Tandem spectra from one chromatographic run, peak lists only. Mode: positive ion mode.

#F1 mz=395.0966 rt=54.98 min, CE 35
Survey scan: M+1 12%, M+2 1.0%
[119.0300,42]  [127.0134,34]  [147.0500,999]  [165.1104,47]  [212.9488,10]  [231.0353,27]  [291.0854,125]  [377.1490,131].

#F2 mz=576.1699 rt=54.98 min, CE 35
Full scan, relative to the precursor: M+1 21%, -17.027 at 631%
[229.1377,11]  [255.2655,18]  [299.3644,13]  [310.3726,19]  [327.1747,24]  [374.3280,16]  [395.1359,999]  [413.7964,24]  [439.4055,13]  [445.4248,18]  [452.4117,16]  [453.3350,21]  [473.0752,13]  [487.1533,17]  [489.4720,18]  [498.9937,15]  [501.8613,10]  [502.9166,13]  [515.3101,14]  [516.1410,12]  [519.3793,15]  [539.5015,29]  [540.7110,15]  [543.3479,11]  [551.3876,28]  [557.2485,125]  [558.5317,414]  [559.4084,31].

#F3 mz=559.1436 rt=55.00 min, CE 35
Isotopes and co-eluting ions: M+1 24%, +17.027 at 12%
[220.1003,260]  [271.3011,207]  [291.3194,210]  [301.2665,139]  [310.2437,264]  [311.2901,420]  [379.2015,181]  [390.3170,313]  [393.4756,262]  [395.1276,279]  [397.2321,138]  [427.7164,328]  [455.4310,184]  [491.2220,140]  [508.2645,160]  [513.1491,167]  [515.2189,401]  [523.0745,538]  [529.4675,129]  [530.8193,150]  [531.5240,288]  [534.4927,271]  [540.3130,194]  [541.4058,999]  [542.5493,200]  [543.3088,173]  [544.3733,450]  [551.0432,141].

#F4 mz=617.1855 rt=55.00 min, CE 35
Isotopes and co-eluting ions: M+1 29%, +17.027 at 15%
[350.2436,132]  [367.3972,134]  [395.2048,364]  [397.3642,358]  [434.7521,178]  [437.2905,122]  [439.5239,124]  [441.2123,130]  [450.2631,168]  [451.1732,113]  [452.0791,146]  [453.0656,473]  [461.0798,168]  [513.2292,162]  [530.9316,104]  [533.4395,153]  [534.3194,234]  [535.3233,191]  [551.2548,109]  [571.8265,257]  [572.6597,299]  [573.3653,287]  [580.9368,168]  [582.7443,107]  [585.3813,342]  [598.2956,458]  [599.3597,999]  [601.0855,120].

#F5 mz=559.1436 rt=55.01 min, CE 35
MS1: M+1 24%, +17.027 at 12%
[289.0608,94]  [311.0349,463]  [329.2838,105]  [331.2993,79]  [347.3340,72]  [361.2500,152]  [395.1980,605]  [397.3736,109]  [455.5549,91]  [473.5363,119]  [478.4406,95]  [493.1848,231]  [495.5682,96]  [497.2900,71]  [499.1261,164]  [501.4537,90]  [505.1086,80]  [515.4227,80]  [523.3072,209]  [524.3894,165]  [525.3570,80]  [526.4312,72]  [527.2756,94]  [529.3841,71]  [541.2632,999]  [542.3062,311]  [545.4179,135]  [550.3831,73].

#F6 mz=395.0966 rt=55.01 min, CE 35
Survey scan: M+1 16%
[119.0076,53]  [126.9471,17]  [146.9726,999]  [165.0289,45]  [213.0521,18]  [231.0931,25]  [291.1586,116]  [377.1756,114].

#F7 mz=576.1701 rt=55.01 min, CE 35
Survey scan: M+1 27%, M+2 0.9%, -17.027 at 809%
[306.2361,47]  [309.2708,49]  [316.1584,29]  [328.3275,24]  [365.1931,27]  [366.0782,44]  [395.1519,999]  [395.7673,31]  [401.2258,32]  [422.2753,37]  [435.2789,24]  [457.5234,25]  [469.8817,29]  [481.9708,34]  [486.4198,86]  [487.4141,33]  [494.6945,45]  [497.4235,27]  [504.3143,50]  [520.9058,27]  [539.4155,46]  [540.4918,38]  [544.0904,31]  [547.8839,63]  [555.3768,68]  [557.2629,239]  [558.3030,273]  [559.0226,159].

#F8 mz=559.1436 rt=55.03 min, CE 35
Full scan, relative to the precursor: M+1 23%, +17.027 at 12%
[186.2244,73]  [216.9748,99]  [230.9862,60]  [240.9825,91]  [255.0616,121]  [293.2137,58]  [311.3106,250]  [339.3088,72]  [395.2484,79]  [396.4319,102]  [455.4299,88]  [473.3431,80]  [475.7136,116]  [477.1935,98]  [484.2086,115]  [486.3185,69]  [499.3773,65]  [513.0022,134]  [514.3247,149]  [515.3365,206]  [516.5124,64]  [523.3205,270]  [529.1749,156]  [531.1674,115]  [539.9636,196]  [541.2961,999]  [542.6522,59]  [550.5702,81].

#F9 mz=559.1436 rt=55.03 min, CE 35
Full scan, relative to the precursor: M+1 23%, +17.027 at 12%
[256.1780,92]  [259.9870,139]  [293.0829,151]  [311.3019,279]  [329.0868,125]  [330.2563,82]  [366.9667,100]  [395.1181,335]  [396.1742,147]  [411.3692,96]  [414.2845,90]  [423.4044,184]  [456.0867,92]  [472.8243,110]  [487.2011,174]  [493.7170,127]  [499.2428,151]  [501.9850,137]  [513.1682,132]  [515.3597,208]  [516.5535,86]  [523.4673,248]  [524.8969,130]  [531.3458,160]  [541.3671,999]  [542.2371,337]  [543.5487,104]  [550.6196,95].

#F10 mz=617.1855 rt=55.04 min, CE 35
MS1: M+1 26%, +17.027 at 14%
[301.0703,206]  [305.2112,193]  [309.1000,191]  [349.1525,360]  [385.3130,257]  [394.9445,281]  [397.2698,194]  [423.4039,364]  [434.8106,447]  [437.1268,260]  [449.1858,328]  [451.9463,485]  [453.0289,889]  [462.3128,317]  [494.1411,193]  [521.3849,265]  [533.7944,271]  [539.8251,284]  [551.2944,246]  [556.9894,190]  [567.3207,216]  [571.3013,363]  [572.5476,495]  [573.5100,201]  [580.1385,197]  [598.5440,761]  [599.3331,999]  [601.4446,192].

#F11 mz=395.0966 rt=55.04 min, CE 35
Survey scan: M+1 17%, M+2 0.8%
[118.9687,39]  [126.9665,29]  [146.9678,999]  [164.9639,50]  [231.0487,24]  [291.0931,131]  [377.2504,114].

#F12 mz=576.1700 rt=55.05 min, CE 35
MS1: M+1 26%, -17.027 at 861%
[359.3041,15]  [382.7186,14]  [395.0762,999]  [453.3624,11]  [539.4246,26]  [557.3875,93]  [558.5819,518].

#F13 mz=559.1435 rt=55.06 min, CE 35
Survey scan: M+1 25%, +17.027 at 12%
[217.1836,136]  [233.1938,126]  [238.9823,126]  [240.1500,94]  [265.1250,88]  [301.3696,105]  [339.2799,100]  [345.4272,147]  [357.3409,110]  [359.3542,122]  [375.2247,129]  [377.2883,118]  [379.3665,145]  [393.3690,88]  [395.4455,112]  [435.3391,214]  [439.1991,118]  [455.3662,163]  [468.4022,93]  [481.3492,181]  [486.5222,115]  [501.3427,150]  [513.2771,168]  [515.5202,358]  [523.5584,214]  [532.1434,129]  [541.1153,999]  [542.4854,167].

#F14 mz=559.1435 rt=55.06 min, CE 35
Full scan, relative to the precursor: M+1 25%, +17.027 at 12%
[255.1782,79]  [293.2417,108]  [294.2643,50]  [311.1743,364]  [329.0693,68]  [345.3552,57]  [395.2389,401]  [399.3870,51]  [414.2747,124]  [435.3796,122]  [437.1241,58]  [455.0912,156]  [468.2700,91]  [473.5232,66]  [478.0912,160]  [497.4684,211]  [499.1847,79]  [505.4749,92]  [513.5632,158]  [515.5815,106]  [516.5016,70]  [524.4968,54]  [527.4576,123]  [531.3388,159]  [532.4281,84]  [541.2264,999]  [542.3379,398]  [550.9837,102].

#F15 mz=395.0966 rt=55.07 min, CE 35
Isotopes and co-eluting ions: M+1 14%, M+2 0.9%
[119.0487,53]  [127.0438,23]  [146.9571,999]  [165.0911,47]  [212.9189,12]  [231.1130,25]  [291.0987,139]  [377.1732,128].

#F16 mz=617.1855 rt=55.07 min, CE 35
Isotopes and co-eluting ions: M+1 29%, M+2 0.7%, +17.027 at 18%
[313.2975,221]  [319.0614,240]  [395.3247,782]  [396.3406,194]  [423.3490,512]  [434.1471,222]  [434.9924,873]  [437.2491,222]  [451.2871,236]  [452.0086,598]  [453.0517,693]  [455.4930,302]  [462.3735,335]  [469.5472,259]  [495.4113,213]  [525.0455,305]  [530.3151,216]  [534.0912,438]  [555.6373,225]  [571.6419,638]  [572.5212,321]  [573.5946,315]  [581.3227,185]  [584.4841,336]  [585.4392,350]  [597.3644,297]  [598.3978,839]  [599.1164,999].

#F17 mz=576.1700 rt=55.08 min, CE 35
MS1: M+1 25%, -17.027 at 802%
[238.2492,27]  [259.1715,30]  [271.2259,25]  [278.3368,26]  [287.1653,86]  [295.1332,20]  [309.3000,22]  [315.0656,48]  [333.3516,44]  [346.7107,33]  [347.4288,23]  [359.2174,44]  [385.1017,21]  [395.2279,999]  [399.3760,35]  [401.7613,31]  [421.3026,21]  [425.1768,40]  [435.3510,37]  [451.4556,20]  [460.6779,29]  [486.4973,44]  [502.4194,21]  [530.4238,24]  [532.4069,30]  [534.6049,28]  [557.5358,115]  [558.6498,466].

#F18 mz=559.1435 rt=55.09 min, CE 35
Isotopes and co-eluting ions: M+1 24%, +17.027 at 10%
[207.0132,77]  [226.0516,78]  [252.1449,55]  [271.3169,155]  [293.0568,157]  [311.2095,57]  [313.2856,99]  [339.2402,77]  [379.1124,164]  [390.8698,67]  [404.4392,52]  [427.4745,66]  [439.2008,85]  [455.2519,488]  [471.1625,86]  [473.2772,175]  [497.4981,205]  [499.3966,82]  [501.5663,98]  [511.3586,72]  [513.1243,235]  [515.5623,120]  [516.3015,142]  [525.3278,61]  [537.9918,231]  [540.6660,405]  [541.4232,999]  [542.7928,79].

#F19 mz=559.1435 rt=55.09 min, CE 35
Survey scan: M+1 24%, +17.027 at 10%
[311.1011,265]  [312.2784,101]  [353.0893,59]  [359.1608,51]  [360.2109,67]  [361.0594,63]  [377.1708,127]  [395.2526,544]  [396.1933,52]  [419.0474,53]  [450.9013,54]  [455.3120,65]  [481.3348,100]  [497.7878,76]  [505.4948,81]  [513.3109,49]  [515.3000,109]  [516.4103,48]  [523.0899,65]  [524.4680,55]  [526.8777,48]  [530.5403,53]  [532.3560,80]  [537.4422,58]  [541.2932,999]  [542.3787,541]  [543.5416,101]  [550.3326,56].

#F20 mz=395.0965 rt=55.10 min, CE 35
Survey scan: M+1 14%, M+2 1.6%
[119.0456,54]  [126.9132,23]  [146.9770,999]  [165.0420,57]  [212.9819,13]  [231.0085,27]  [291.1487,121]  [377.2600,131].

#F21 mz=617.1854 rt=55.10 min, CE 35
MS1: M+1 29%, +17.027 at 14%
[301.2411,271]  [313.1363,624]  [349.0266,229]  [395.0665,305]  [397.2404,348]  [408.3508,159]  [423.2208,308]  [434.3512,169]  [435.2422,570]  [437.2862,159]  [450.0837,171]  [453.1773,631]  [461.2917,175]  [462.4788,181]  [513.1824,187]  [525.1581,151]  [531.0912,197]  [534.0265,266]  [554.2552,136]  [572.6169,378]  [573.5325,296]  [581.2267,558]  [588.7162,341]  [589.6157,160]  [597.9069,183]  [598.6714,654]  [599.4253,999]  [607.4847,146].

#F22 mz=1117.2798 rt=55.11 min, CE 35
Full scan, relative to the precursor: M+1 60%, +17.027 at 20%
[341.1935,346]  [371.8735,165]  [387.1816,184]  [435.1858,68]  [585.2582,252]  [599.1953,222]  [617.3357,999]  [693.2480,175]  [725.1156,137]  [727.6590,87]  [833.5078,264]  [931.4148,399]  [941.5598,147]  [951.8801,221]  [955.5554,109]  [1029.5662,111]  [1084.9073,422]  [1098.8759,727].

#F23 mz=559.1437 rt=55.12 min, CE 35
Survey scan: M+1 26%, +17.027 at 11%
[207.0947,160]  [218.9902,118]  [271.1632,245]  [305.1138,109]  [379.3091,464]  [390.1348,190]  [397.0894,107]  [421.4269,85]  [429.0970,455]  [461.4395,142]  [467.1530,86]  [472.4982,179]  [487.0672,126]  [495.4232,96]  [499.2904,181]  [501.4009,196]  [505.0692,143]  [507.9261,200]  [513.3248,98]  [514.6181,251]  [515.4046,226]  [523.6435,680]  [527.2986,574]  [540.3858,436]  [541.4509,999]  [542.3185,336]  [544.5002,156]  [555.0825,121].

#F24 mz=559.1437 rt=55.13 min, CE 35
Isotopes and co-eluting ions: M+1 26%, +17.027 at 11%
[271.3176,72]  [289.0597,51]  [303.0936,65]  [311.2013,144]  [317.1857,58]  [321.1609,41]  [354.1309,46]  [383.1978,47]  [395.1245,621]  [396.1418,64]  [398.3894,92]  [406.4540,44]  [427.8632,54]  [429.5191,43]  [431.2633,71]  [455.3838,159]  [469.5152,75]  [477.2215,83]  [505.2712,39]  [515.3762,163]  [523.1572,150]  [527.3066,42]  [532.6185,74]  [541.2687,999]  [542.1065,333]  [542.8636,128]  [544.4453,133]  [550.9156,119].

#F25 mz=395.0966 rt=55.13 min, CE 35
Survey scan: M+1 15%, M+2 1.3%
[118.9398,41]  [126.9275,31]  [146.9550,999]  [165.0709,51]  [231.0754,27]  [273.0107,10]  [291.0958,119]  [377.2219,124].

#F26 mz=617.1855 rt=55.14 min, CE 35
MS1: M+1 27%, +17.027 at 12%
[295.2165,221]  [296.2921,269]  [313.2533,344]  [348.7880,351]  [368.1794,348]  [395.3026,516]  [397.2589,368]  [399.2738,282]  [423.2256,274]  [432.9230,330]  [435.0000,867]  [437.3275,231]  [450.9806,390]  [453.1871,755]  [454.9813,217]  [461.4881,286]  [464.4468,233]  [492.8017,210]  [494.4990,281]  [531.0543,437]  [555.3227,299]  [571.4299,517]  [572.5123,740]  [573.4478,313]  [586.3868,282]  [589.2900,358]  [598.3692,317]  [599.4626,999].

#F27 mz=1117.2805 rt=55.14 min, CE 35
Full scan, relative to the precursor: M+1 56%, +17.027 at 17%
[447.1425,37]  [473.0462,29]  [491.4075,118]  [567.4183,30]  [585.4670,30]  [617.2445,999]  [645.1841,40]  [781.6218,91]  [862.5165,86]  [887.4554,39]  [983.4531,127]  [995.5070,69]  [998.6101,47]  [1072.5192,137]  [1085.3284,131]  [1098.6348,63].

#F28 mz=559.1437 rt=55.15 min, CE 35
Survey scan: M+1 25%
[195.0827,61]  [233.1085,133]  [288.1831,118]  [293.2479,37]  [298.1704,38]  [305.2698,78]  [313.1635,45]  [356.1766,125]  [365.4455,43]  [379.6531,124]  [401.2909,96]  [433.4291,48]  [437.3499,77]  [443.1083,49]  [455.2411,213]  [467.3331,60]  [472.2327,35]  [513.1675,38]  [514.3704,73]  [515.3026,132]  [522.2396,147]  [527.5229,65]  [528.3738,63]  [529.3041,34]  [530.7802,29]  [541.3299,999]  [542.7236,22]  [543.9776,125].

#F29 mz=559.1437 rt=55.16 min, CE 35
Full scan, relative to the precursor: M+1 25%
[288.2202,84]  [311.2003,136]  [336.0978,53]  [351.0676,71]  [352.8660,80]  [357.0514,59]  [395.1497,292]  [396.1328,100]  [414.3355,97]  [421.4780,55]  [434.2577,62]  [437.3708,98]  [444.5380,63]  [455.0236,126]  [478.3551,125]  [485.3223,65]  [486.8057,118]  [491.2811,64]  [501.5357,70]  [513.3858,115]  [515.2889,238]  [516.3658,61]  [522.7481,151]  [523.6453,57]  [541.3440,999]  [542.2115,390]  [543.5557,86]  [549.2828,87].

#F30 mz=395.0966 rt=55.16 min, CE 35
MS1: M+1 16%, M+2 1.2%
[118.9791,41]  [126.9782,33]  [146.9686,999]  [165.0328,43]  [213.0873,11]  [231.0055,27]  [291.1160,136]  [377.2345,120].

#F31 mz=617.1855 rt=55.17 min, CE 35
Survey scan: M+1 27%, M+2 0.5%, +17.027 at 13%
[275.2036,95]  [295.1180,110]  [301.2001,217]  [313.2678,301]  [348.9480,168]  [395.1683,244]  [396.2403,134]  [397.2462,268]  [423.3758,415]  [427.4857,94]  [433.7607,135]  [435.0632,499]  [440.2003,104]  [451.1478,148]  [451.8428,158]  [453.1141,393]  [469.2440,93]  [534.0858,589]  [537.3492,156]  [570.7446,198]  [571.6381,145]  [572.5482,325]  [573.6282,158]  [585.4232,182]  [588.3382,125]  [589.3318,163]  [598.7964,999]  [599.5889,694].

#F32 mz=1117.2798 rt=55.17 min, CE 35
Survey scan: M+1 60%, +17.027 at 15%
[348.2307,135]  [364.2075,136]  [541.1208,241]  [576.6030,33]  [599.2065,195]  [617.3241,999]  [665.0953,122]  [867.1385,52]  [943.5548,300]  [954.7408,91]  [1081.6986,137]  [1086.0317,195].

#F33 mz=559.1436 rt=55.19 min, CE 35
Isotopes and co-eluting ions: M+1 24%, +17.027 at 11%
[229.1429,99]  [244.1298,132]  [251.1510,54]  [291.1986,63]  [341.4060,59]  [347.3529,56]  [360.9931,111]  [387.1129,110]  [395.1063,83]  [423.3481,130]  [426.4914,46]  [439.4429,50]  [450.1536,75]  [455.3199,126]  [475.1562,71]  [484.4466,78]  [485.2471,90]  [495.1804,96]  [498.4411,194]  [499.2078,95]  [516.1393,118]  [516.8943,100]  [529.1076,137]  [530.3801,100]  [531.1572,62]  [540.6945,155]  [541.3520,999]  [542.4720,92].

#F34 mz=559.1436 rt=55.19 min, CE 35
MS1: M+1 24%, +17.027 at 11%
[231.1874,76]  [255.2361,66]  [272.9954,95]  [310.9877,107]  [336.9879,94]  [377.3002,64]  [379.4298,128]  [395.1624,115]  [443.0912,63]  [455.2482,57]  [478.8497,55]  [481.3723,87]  [485.8272,75]  [495.5374,141]  [497.0405,104]  [505.4048,113]  [509.4898,81]  [510.3287,126]  [515.1747,129]  [516.3338,63]  [523.2189,181]  [524.8467,63]  [529.6335,62]  [541.3263,999]  [542.4352,292]  [544.2944,88]  [545.2756,93]  [550.1284,129].

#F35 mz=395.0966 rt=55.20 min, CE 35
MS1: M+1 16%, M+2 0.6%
[119.0287,52]  [127.0625,24]  [146.9764,999]  [165.0290,52]  [212.9886,14]  [231.0783,24]  [291.1114,128]  [377.0974,138].

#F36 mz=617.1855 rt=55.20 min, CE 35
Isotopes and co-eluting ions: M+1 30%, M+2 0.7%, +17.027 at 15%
[295.1873,189]  [313.2676,638]  [349.0205,333]  [367.0995,170]  [389.3925,145]  [395.1019,244]  [396.4885,370]  [397.3691,260]  [423.3595,793]  [434.7516,424]  [450.3021,213]  [451.2175,297]  [452.1753,180]  [453.0602,639]  [462.3347,149]  [491.2411,160]  [530.0933,147]  [535.2755,182]  [569.9951,173]  [570.7516,181]  [571.4326,368]  [572.4999,291]  [581.4418,257]  [584.2153,145]  [585.3116,172]  [598.5049,999]  [599.3356,840]  [602.4135,147].

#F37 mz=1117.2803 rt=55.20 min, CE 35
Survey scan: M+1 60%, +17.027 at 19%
[449.5009,222]  [539.5488,195]  [571.0751,216]  [599.2880,360]  [617.2120,999]  [681.2668,175]  [747.2690,186]  [774.3246,351]  [781.5680,190]  [803.3842,124]  [887.8676,259]  [905.6049,131]  [1098.6689,504].

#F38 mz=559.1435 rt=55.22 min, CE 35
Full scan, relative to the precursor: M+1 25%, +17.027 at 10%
[181.1619,203]  [257.1732,233]  [305.0340,205]  [328.2739,427]  [331.3151,250]  [341.3631,416]  [347.2499,259]  [364.1501,447]  [371.3780,413]  [379.2021,461]  [411.1561,203]  [426.4433,232]  [437.3605,906]  [439.4211,416]  [455.2889,414]  [459.4990,203]  [469.4753,366]  [481.4764,530]  [501.4780,319]  [515.2907,280]  [516.4335,219]  [527.2209,303]  [537.2490,209]  [540.8344,286]  [541.5519,999]  [543.5099,271]  [545.8426,932]  [551.5889,281].

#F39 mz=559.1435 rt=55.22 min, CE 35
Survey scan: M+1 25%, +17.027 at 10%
[256.2614,73]  [273.3150,78]  [288.1010,91]  [291.2003,131]  [296.7842,78]  [311.2823,243]  [339.8253,98]  [359.2084,78]  [377.1880,93]  [379.0840,74]  [393.0246,70]  [395.1859,351]  [396.1845,95]  [425.4017,74]  [429.4071,93]  [441.4676,73]  [455.3047,136]  [476.8853,210]  [495.2993,112]  [513.2587,189]  [515.4448,243]  [523.1842,153]  [524.8097,119]  [527.5697,69]  [533.1647,69]  [541.2198,999]  [542.2545,552]  [550.1904,114].

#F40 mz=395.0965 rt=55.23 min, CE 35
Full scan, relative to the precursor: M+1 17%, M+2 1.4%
[119.0212,53]  [127.0410,29]  [146.9469,999]  [164.9882,57]  [213.0269,13]  [231.0685,30]  [291.1655,107]  [377.2305,116].

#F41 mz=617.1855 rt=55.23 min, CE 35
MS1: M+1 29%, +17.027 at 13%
[275.0743,97]  [289.2264,100]  [312.1310,111]  [313.2363,643]  [349.0284,174]  [350.3280,137]  [395.0648,188]  [397.1854,285]  [423.2695,999]  [436.0832,92]  [437.3013,572]  [447.2377,103]  [449.2168,123]  [449.9937,93]  [451.0828,172]  [452.8148,692]  [462.2311,120]  [490.3237,97]  [495.5547,95]  [530.7360,180]  [569.8216,198]  [571.5378,343]  [572.9130,247]  [581.3289,132]  [585.2770,116]  [598.6067,665]  [599.3818,826]  [600.4759,137].

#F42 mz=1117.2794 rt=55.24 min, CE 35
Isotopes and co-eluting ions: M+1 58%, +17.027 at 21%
[365.4266,32]  [396.4499,37]  [432.2415,56]  [447.2811,149]  [449.3392,66]  [480.4926,43]  [585.0358,67]  [587.2958,37]  [599.1338,87]  [617.3094,999]  [767.3057,105]  [909.5355,72]  [941.1992,153]  [953.3143,42]  [969.5406,64]  [1063.5460,43]  [1068.2704,88]  [1073.6222,75].

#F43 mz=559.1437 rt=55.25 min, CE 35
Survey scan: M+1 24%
[223.1187,94]  [261.0294,82]  [265.9266,87]  [293.1708,153]  [296.1779,106]  [351.1613,150]  [379.2695,256]  [395.2998,101]  [413.1564,122]  [414.3324,71]  [447.2070,91]  [453.3585,152]  [474.2112,104]  [481.5698,76]  [491.1522,194]  [494.5046,115]  [497.1270,101]  [499.3062,117]  [512.9933,91]  [515.3416,159]  [523.3031,82]  [529.4354,363]  [531.0651,187]  [540.6843,119]  [541.3192,999]  [542.1790,75]  [542.8922,110]  [544.4588,86].

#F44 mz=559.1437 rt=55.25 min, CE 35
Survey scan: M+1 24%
[231.2902,60]  [281.2629,99]  [286.9796,66]  [291.0355,64]  [309.3005,97]  [311.0563,99]  [360.4119,111]  [379.2106,99]  [395.2396,327]  [396.4601,213]  [397.3372,251]  [398.7885,142]  [419.5131,63]  [437.3544,89]  [442.3892,61]  [443.3972,71]  [463.1299,72]  [472.4858,153]  [473.4135,67]  [495.1829,63]  [513.2001,156]  [515.4016,60]  [523.4953,406]  [524.1056,73]  [531.7072,168]  [532.3514,70]  [541.4026,999]  [542.3981,298].

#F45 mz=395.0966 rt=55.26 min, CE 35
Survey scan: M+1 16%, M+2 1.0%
[118.9704,45]  [127.0022,33]  [146.9263,999]  [165.0466,54]  [212.9813,15]  [231.1224,33]  [291.1635,135]  [377.2217,138].

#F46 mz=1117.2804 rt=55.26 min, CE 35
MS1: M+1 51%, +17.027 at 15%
[341.3575,57]  [379.1912,82]  [393.1810,64]  [446.9351,118]  [449.7668,45]  [518.9839,70]  [526.4112,165]  [537.3578,82]  [541.1484,109]  [554.9985,102]  [585.1686,163]  [601.2029,76]  [617.2767,999]  [744.4269,51]  [984.5081,65]  [990.9342,108]  [1073.7501,86]  [1085.6565,44]  [1099.6216,29].

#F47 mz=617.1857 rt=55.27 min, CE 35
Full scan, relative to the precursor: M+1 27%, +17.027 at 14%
[272.0726,97]  [295.1899,77]  [301.0001,80]  [313.1667,592]  [348.9469,150]  [390.9036,73]  [395.2650,104]  [396.2580,164]  [397.2447,158]  [423.3287,999]  [434.7415,159]  [437.2951,278]  [448.5059,85]  [450.2620,93]  [451.4367,226]  [452.7205,442]  [453.3795,83]  [463.1994,77]  [486.3528,73]  [489.1382,93]  [534.3481,208]  [569.9911,125]  [571.2971,192]  [572.5681,177]  [573.3653,141]  [585.3036,160]  [598.3389,283]  [599.2904,557].

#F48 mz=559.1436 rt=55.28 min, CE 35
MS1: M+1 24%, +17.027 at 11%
[203.1087,98]  [228.2168,62]  [293.1762,353]  [315.3491,80]  [317.1278,91]  [331.1776,77]  [351.1225,68]  [363.1958,53]  [379.4486,223]  [397.2212,276]  [406.3994,60]  [413.3068,117]  [419.3750,74]  [441.4722,106]  [487.1331,198]  [497.5917,129]  [509.4333,126]  [515.3275,334]  [526.0894,100]  [527.4560,259]  [529.3504,155]  [531.4238,75]  [540.2729,538]  [541.3958,999]  [543.1686,212]  [544.4270,210]  [549.6808,114]  [550.7212,460].

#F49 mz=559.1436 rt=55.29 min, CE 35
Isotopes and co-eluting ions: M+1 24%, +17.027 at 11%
[235.2323,69]  [251.1578,75]  [293.0519,135]  [311.2700,75]  [335.0981,109]  [355.1517,70]  [361.0421,86]  [366.8361,89]  [379.3701,140]  [395.2639,612]  [396.2139,105]  [414.4380,136]  [423.3849,120]  [455.2960,75]  [456.3965,102]  [473.2573,120]  [493.1310,61]  [494.0762,96]  [497.3035,60]  [511.2974,94]  [515.2136,136]  [523.2617,148]  [529.8254,63]  [530.9193,121]  [531.5989,69]  [541.3348,999]  [542.4419,255]  [551.1042,119].

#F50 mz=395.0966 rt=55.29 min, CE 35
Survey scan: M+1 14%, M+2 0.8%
[118.9778,41]  [126.9049,32]  [146.9536,999]  [165.0547,52]  [212.9605,13]  [231.0536,27]  [291.1600,116]  [377.2417,122].

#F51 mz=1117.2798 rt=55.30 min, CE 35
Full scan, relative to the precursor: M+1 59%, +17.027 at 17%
[327.0862,64]  [341.2718,131]  [449.1276,78]  [491.2915,108]  [513.3997,101]  [559.4042,132]  [585.1526,153]  [599.1814,180]  [617.1968,999]  [659.2731,251]  [661.6147,75]  [768.4451,27]  [868.6016,63]  [911.5031,136]  [922.4789,47]  [955.6204,91]  [1002.5413,171]  [1062.4525,93]  [1100.0380,77].

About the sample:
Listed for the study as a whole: Petroselinum crispum, blank sample
Instrument: LTQ-FT (Thermo Fisher Scientific)
Sample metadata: cultivar: Paramount; treatment: cultivation shelf grown, 15N labeled; organism: Petroselinum crispum
Data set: LC-MS analysis of parsley
Accession: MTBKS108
